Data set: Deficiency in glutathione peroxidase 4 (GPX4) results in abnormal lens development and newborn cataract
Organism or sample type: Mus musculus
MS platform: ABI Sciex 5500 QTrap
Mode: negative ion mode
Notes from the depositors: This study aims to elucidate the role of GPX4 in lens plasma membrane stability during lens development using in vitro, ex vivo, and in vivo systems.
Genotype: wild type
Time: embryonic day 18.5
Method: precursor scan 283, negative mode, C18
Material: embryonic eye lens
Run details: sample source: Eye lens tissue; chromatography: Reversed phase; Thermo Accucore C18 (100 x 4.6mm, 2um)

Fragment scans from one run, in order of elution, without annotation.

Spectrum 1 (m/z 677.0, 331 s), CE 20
676.8:100.0,
492.9:46.6,
512.9:36.3,
452.9:32.5,
576.9:30.3,
319.0:27.3,
556.9:27.3,
656.9:26.9,
596.9:26.5,
401.0:26.1,
532.9:25.2,
472.9:24.4,
465.1:22.2,
299.0:21.8

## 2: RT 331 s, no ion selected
480.1:100.0,
490.3:6.1

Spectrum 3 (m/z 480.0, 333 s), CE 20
283.2:100.0,
480.2:16.1,
479.9:7.1,
255.2:3.7

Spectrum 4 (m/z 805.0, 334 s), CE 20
804.8:100.0,
600.9:85.1,
640.8:55.2,
660.9:44.8,
664.8:40.3,
724.9:38.8,
394.7:35.8,
512.8:35.8,
518.9:35.8,
582.9:35.8,
648.9:35.8,
765.0:35.8,
474.9:32.8,
373.1:31.3

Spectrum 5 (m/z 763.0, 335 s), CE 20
762.8:100.0,
682.8:60.6,
742.9:56.5,
474.9:52.5,
518.9:44.4,
722.8:43.4,
458.9:36.4,
498.9:36.4,
538.9:36.4,
662.9:36.4,
340.9:34.4,
614.9:34.4,
425.1:31.3,
702.9:31.3

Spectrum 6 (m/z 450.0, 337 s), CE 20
193.0:100.0,
450.0:51.1,
213.0:19.4,
429.9:15.8,
370.0:14.3,
306.1:13.3,
389.9:11.9,
346.0:8.5,
413.8:7.9,
172.1:7.7,
349.9:6.7,
191.0:6.1,
431.9:6.1,
432.2:5.7

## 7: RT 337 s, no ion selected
480.3:100.0,
538.2:6.9

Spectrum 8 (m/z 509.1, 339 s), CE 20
508.9:100.0,
488.9:38.5,
468.9:27.9,
345.0:25.7,
365.0:25.0,
490.7:25.0,
448.9:21.6,
408.9:20.6,
325.0:20.2,
319.0:19.6,
305.0:18.9,
317.0:18.9,
388.9:15.9,
251.1:15.3

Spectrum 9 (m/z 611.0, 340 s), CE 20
610.9:100.0,
570.9:44.2,
510.9:43.7,
406.9:43.2,
550.9:41.6,
426.9:38.9,
590.9:35.3,
386.9:31.1,
367.0:27.4,
326.9:26.8,
402.9:26.8,
490.9:23.2,
361.0:22.1,
592.9:22.1

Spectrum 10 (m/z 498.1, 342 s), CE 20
325.2:100.0,
497.9:49.7,
282.3:24.0,
437.9:15.3,
457.9:13.7,
325.7:13.0,
477.9:11.4,
397.9:10.8,
334.0:10.4,
417.9:9.1,
498.4:8.4,
354.0:8.1,
373.9:6.7,
314.0:6.5

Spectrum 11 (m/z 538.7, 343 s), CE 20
538.9:100.0,
478.9:31.5,
458.9:25.1,
373.0:19.6,
375.0:17.0,
418.9:16.2,
520.8:16.2,
364.9:15.3,
355.0:14.9,
394.9:14.9,
322.9:14.5,
518.9:14.5,
410.9:11.5,
414.9:11.5

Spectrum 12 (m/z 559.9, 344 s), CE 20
559.9:100.0,
499.9:54.9,
513.8:43.9,
540.0:37.8,
237.0:34.2,
331.9:31.7,
460.0:25.6,
249.1:24.4,
318.1:21.9,
355.0:21.9,
415.9:20.7,
376.0:19.5,
263.0:17.1,
375.8:17.1
